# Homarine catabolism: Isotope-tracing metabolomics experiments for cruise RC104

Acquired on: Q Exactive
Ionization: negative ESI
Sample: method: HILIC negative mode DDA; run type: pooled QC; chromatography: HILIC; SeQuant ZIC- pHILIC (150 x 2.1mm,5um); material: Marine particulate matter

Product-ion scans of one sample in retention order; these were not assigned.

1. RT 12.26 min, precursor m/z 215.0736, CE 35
[65.9570,11]
[66.9648,21]
[78.9578,3]
[92.0492,2]
[93.0526,4]
[132.9832,2]
[138.0383,3]
[139.0420,2]
[142.9964,4]
[143.9999,5]
[144.0078,5]
[147.0999,9]
[148.9609,12]
[149.1154,13]
[159.0109,3]
[174.9404,3]
[192.9513,3]
[215.0735,100]

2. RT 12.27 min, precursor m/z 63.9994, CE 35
[63.9612,2]
[63.9914,100]
[63.9995,23]

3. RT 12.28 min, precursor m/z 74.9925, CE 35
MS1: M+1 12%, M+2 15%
[74.9925,100]

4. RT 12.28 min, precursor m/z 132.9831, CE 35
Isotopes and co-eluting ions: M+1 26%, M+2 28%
[65.0133,1]
[74.9926,8]
[91.0288,1]
[92.0322,1]
[93.0001,3]
[106.0399,1]
[132.9833,100]

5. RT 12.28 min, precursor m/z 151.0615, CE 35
[74.9925,2]
[76.9901,25]
[106.0622,17]
[106.0683,100]
[107.0653,25]
[133.0447,11]
[133.0509,50]
[134.0481,11]
[136.0154,3]
[151.0616,34]

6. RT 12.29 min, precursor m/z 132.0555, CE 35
[50.0024,6]
[58.0287,5]
[64.0180,7]
[65.0132,11]
[67.0289,67]
[74.9926,34]
[77.0131,5]
[81.0446,20]
[91.0289,100]
[93.0001,7]
[105.0446,34]
[132.0556,79]

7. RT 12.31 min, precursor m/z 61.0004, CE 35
[60.9919,100]

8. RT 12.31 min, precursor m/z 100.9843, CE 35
[50.0653,10]
[56.9946,55]
[58.0286,24]
[60.9918,22]
[74.9925,100]

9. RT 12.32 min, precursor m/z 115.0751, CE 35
[59.0125,6]
[60.9554,4]
[71.0125,20]
[71.0489,21]
[73.0396,22]
[74.9926,45]
[89.0131,6]
[94.0184,5]
[115.0752,100]

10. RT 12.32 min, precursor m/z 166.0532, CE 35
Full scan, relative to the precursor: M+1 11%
[74.9925,1]
[79.9561,48]
[80.9640,3]
[122.0238,1]
[122.0318,3]
[124.0062,4]
[166.0535,100]

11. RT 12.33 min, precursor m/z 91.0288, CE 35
[50.0024,19]
[59.9660,6]
[64.0180,4]
[66.0846,3]
[74.9895,50]
[79.9759,3]
[86.9739,3]
[91.0289,100]

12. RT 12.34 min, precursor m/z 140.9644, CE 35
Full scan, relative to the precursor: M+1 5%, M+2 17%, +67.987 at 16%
[63.9611,5]
[74.9925,100]

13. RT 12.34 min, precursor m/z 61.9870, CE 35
[61.9871,100]
[61.9951,20]

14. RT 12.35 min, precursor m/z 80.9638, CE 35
[64.0180,5]
[65.0133,15]
[78.9578,9]
[80.9639,100]

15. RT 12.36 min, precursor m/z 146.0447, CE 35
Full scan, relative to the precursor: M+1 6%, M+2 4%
[102.0548,100]
[128.0342,51]
[146.0449,29]

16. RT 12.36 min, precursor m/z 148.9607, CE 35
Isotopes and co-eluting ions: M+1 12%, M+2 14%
[74.9926,54]
[75.9933,1]
[90.9323,1]
[105.0587,1]
[105.0649,4]
[106.0399,2]
[131.0443,3]
[148.9609,100]

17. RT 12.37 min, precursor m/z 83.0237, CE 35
[62.9648,1]
[65.0133,1]
[66.9580,2]
[78.8872,1]
[83.0238,100]

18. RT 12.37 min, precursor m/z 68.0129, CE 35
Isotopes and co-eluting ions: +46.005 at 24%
[50.0024,33]
[64.7325,1]
[65.9973,3]
[68.0130,100]

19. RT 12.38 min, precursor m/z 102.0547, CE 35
[69.5846,3]
[69.6333,3]
[72.7114,3]
[73.0282,18]
[73.8457,3]
[75.9934,4]
[79.4513,3]
[93.3866,3]
[102.0549,100]

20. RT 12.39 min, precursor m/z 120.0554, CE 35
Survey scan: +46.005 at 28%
[61.9871,6]
[64.9731,2]
[79.0288,4]
[108.9715,2]
[117.8805,2]
[120.0556,100]

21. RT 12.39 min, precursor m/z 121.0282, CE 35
[65.0132,20]
[65.9973,32]
[67.0460,10]
[67.0698,11]
[93.0334,66]
[94.9918,33]
[121.0283,100]

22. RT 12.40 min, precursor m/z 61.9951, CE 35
[61.9872,100]
[61.9951,20]

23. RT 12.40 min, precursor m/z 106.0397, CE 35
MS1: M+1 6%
[59.9952,1]
[61.9818,1]
[64.0180,12]
[64.9297,1]
[65.0132,15]
[79.0289,1]
[106.0398,100]

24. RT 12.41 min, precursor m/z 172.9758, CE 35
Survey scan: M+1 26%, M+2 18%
[65.0132,3]
[74.9926,50]
[90.9701,15]
[91.0290,3]
[105.0447,2]
[111.0801,3]
[119.0238,3]
[132.0558,8]
[132.9833,100]
[133.9841,3]
[146.0351,3]
[146.0712,3]
[149.9616,2]
[154.9465,51]
[172.9761,84]

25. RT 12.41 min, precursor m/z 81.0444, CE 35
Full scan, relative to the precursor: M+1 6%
[64.0180,6]
[65.0133,20]
[78.9578,15]
[81.0445,100]

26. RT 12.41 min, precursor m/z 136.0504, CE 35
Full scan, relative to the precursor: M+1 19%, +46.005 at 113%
[61.9871,21]
[63.0791,16]
[63.9611,30]
[65.0132,21]
[65.9974,15]
[78.9577,36]
[106.0397,20]
[109.0394,28]
[118.0397,29]
[136.0505,100]

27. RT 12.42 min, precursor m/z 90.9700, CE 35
[50.0024,2]
[56.0038,1]
[74.9895,9]
[80.0797,1]
[90.9701,100]

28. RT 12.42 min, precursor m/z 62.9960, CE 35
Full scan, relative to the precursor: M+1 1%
[62.9961,100]

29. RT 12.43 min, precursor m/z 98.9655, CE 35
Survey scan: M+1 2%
[52.0748,100]
[63.0723,99]

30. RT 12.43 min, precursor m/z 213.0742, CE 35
[63.9612,10]
[64.9690,21]
[65.9684,1]
[92.0493,3]
[93.0527,3]
[134.0271,1]
[136.0427,3]
[137.0464,2]
[141.0005,3]
[142.0041,4]
[146.0964,1]
[147.0998,7]
[148.1121,1]
[149.1155,12]
[156.0115,2]
[157.0153,2]
[213.0779,100]

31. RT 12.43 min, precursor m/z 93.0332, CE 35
[65.0132,8]
[65.0383,2]
[65.9972,4]
[66.0166,1]
[73.0102,8]
[74.9896,3]
[90.9700,2]
[93.0333,100]

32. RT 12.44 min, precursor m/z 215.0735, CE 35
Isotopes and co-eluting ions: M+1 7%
[65.9570,13]
[66.9648,23]
[74.9925,2]
[92.0493,3]
[93.0526,4]
[132.9832,2]
[138.0385,3]
[142.9964,3]
[143.9999,4]
[144.0080,5]
[147.0999,9]
[148.9609,14]
[149.1155,14]
[159.0108,2]
[174.9403,5]
[188.9534,2]
[192.9512,3]
[215.0736,100]

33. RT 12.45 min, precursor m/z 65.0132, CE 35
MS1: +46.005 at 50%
[64.0054,1]
[64.9690,1]
[65.0132,100]

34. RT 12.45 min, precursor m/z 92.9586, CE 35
[56.8947,14]
[60.0227,15]
[65.0133,82]
[65.0385,34]
[65.9973,31]
[66.0336,21]
[73.0103,100]
[74.9896,20]
[79.0007,20]
[90.9700,61]
[92.9587,71]

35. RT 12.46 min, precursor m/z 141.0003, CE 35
[63.9612,4]
[74.9925,100]
[75.9932,3]
[141.0006,4]

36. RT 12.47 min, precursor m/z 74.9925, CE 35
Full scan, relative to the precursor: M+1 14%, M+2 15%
[74.9925,100]

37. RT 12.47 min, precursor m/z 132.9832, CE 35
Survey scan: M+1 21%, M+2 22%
[65.0133,1]
[74.9896,1]
[74.9925,8]
[91.0288,1]
[93.0001,3]
[132.9832,100]

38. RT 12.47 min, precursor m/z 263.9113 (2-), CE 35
[166.0533,15]
[202.9468,18]
[215.9368,49]
[216.4370,19]
[218.2332,36]
[224.9421,96]
[225.4424,26]
[228.9267,26]
[237.4217,21]
[237.9208,14]
[237.9323,100]
[238.4326,38]
[250.9086,45]
[250.9232,69]
[251.4223,16]
[259.4274,19]
[259.9273,48]
[263.9109,34]

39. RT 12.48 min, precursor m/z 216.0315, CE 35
[65.9572,10]
[66.9648,28]
[67.9613,11]
[68.9641,16]
[68.9691,19]
[74.9926,36]
[88.0391,30]
[88.9075,9]
[133.9842,11]
[144.0081,100]
[145.0972,14]
[148.1122,21]
[149.9616,41]
[150.1188,21]
[172.1449,27]
[175.9411,15]
[188.7719,9]
[193.9517,10]

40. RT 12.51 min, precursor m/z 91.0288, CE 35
[50.0024,24]
[74.9896,84]
[76.0117,6]
[91.0289,100]

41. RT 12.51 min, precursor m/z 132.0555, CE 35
[65.0133,6]
[67.0289,23]
[71.0126,13]
[72.0079,3]
[74.9925,12]
[81.0445,7]
[88.0391,100]
[91.0289,42]
[93.0000,4]
[105.0446,13]
[114.0185,5]
[115.0025,23]
[132.0556,32]

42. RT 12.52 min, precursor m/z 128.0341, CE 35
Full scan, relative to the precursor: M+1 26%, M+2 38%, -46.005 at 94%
[61.0669,11]
[79.9260,12]
[79.9561,22]
[128.0341,100]

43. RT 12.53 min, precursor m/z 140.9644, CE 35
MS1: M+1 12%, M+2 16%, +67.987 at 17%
[63.9611,4]
[74.9925,100]
[140.9646,2]

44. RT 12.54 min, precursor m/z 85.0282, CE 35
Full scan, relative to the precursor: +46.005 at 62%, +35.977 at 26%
[54.0488,16]
[68.9551,23]
[69.0611,14]
[85.0282,100]

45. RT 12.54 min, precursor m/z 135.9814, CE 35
[61.0789,7]
[63.9611,11]
[65.0133,10]
[91.0493,9]
[94.0397,8]
[96.0315,6]
[103.8773,6]
[106.0218,8]
[106.0400,8]
[118.0400,8]
[135.9816,100]

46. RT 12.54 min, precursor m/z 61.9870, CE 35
[61.9871,100]
[61.9951,21]

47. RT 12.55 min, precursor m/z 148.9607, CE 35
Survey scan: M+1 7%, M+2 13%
[74.9925,56]
[75.9933,1]
[148.9609,100]

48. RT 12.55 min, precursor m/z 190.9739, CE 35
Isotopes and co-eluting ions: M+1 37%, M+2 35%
[74.9926,1]
[90.9701,2]
[132.9833,2]
[150.9584,2]
[164.9385,5]
[190.9741,100]

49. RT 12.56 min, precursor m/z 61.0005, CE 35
[60.9919,100]

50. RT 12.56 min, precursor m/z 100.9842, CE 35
[56.9945,33]
[58.0286,20]
[60.9919,22]
[69.0376,8]
[74.9925,100]

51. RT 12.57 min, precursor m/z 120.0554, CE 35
[55.0770,3]
[61.9871,8]
[63.9734,2]
[64.8963,2]
[76.1050,2]
[76.9155,3]
[79.0289,3]
[114.1213,2]
[120.0555,100]

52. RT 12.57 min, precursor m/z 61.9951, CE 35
[61.9871,100]
[61.9951,21]

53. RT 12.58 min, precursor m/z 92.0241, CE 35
[50.0024,6]
[65.0133,100]
[75.9890,3]
[78.9186,3]
[79.0331,3]
[92.0242,70]

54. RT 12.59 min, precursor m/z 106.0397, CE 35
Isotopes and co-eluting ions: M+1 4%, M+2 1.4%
[59.9952,1]
[64.0180,11]
[65.0133,16]
[66.9105,1]
[79.0288,1]
[103.9188,1]
[106.0398,100]

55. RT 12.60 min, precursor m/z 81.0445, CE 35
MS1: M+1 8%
[64.0180,6]
[65.0133,18]
[78.9578,21]
[81.0445,100]

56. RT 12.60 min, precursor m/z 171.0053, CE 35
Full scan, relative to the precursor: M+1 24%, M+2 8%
[78.9578,100]
[96.9685,6]
[144.0556,2]
[171.0056,16]

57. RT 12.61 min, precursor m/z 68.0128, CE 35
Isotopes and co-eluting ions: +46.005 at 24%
[50.0024,44]
[53.4085,1]
[56.1415,1]
[56.5770,1]
[57.6202,1]
[63.6679,1]
[65.9973,3]
[68.0129,100]

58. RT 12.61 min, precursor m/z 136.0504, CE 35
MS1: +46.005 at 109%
[51.0277,27]
[63.9612,40]
[64.0456,32]
[64.0966,25]
[64.9691,26]
[67.0290,38]
[78.9578,81]
[91.0492,41]
[91.8921,26]
[95.0241,45]
[98.0410,25]
[106.0399,31]
[109.0264,25]
[109.0398,28]
[118.0398,37]
[126.1683,28]
[136.0506,100]

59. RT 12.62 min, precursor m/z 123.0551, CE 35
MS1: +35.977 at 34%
[58.0285,21]
[64.0180,14]
[65.0133,11]
[69.0569,9]
[78.9578,39]
[81.0446,82]
[82.0284,26]
[82.0399,11]
[123.0553,100]

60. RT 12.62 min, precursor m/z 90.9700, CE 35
[50.0024,1]
[56.0576,1]
[59.9661,1]
[74.9895,8]
[90.9701,100]
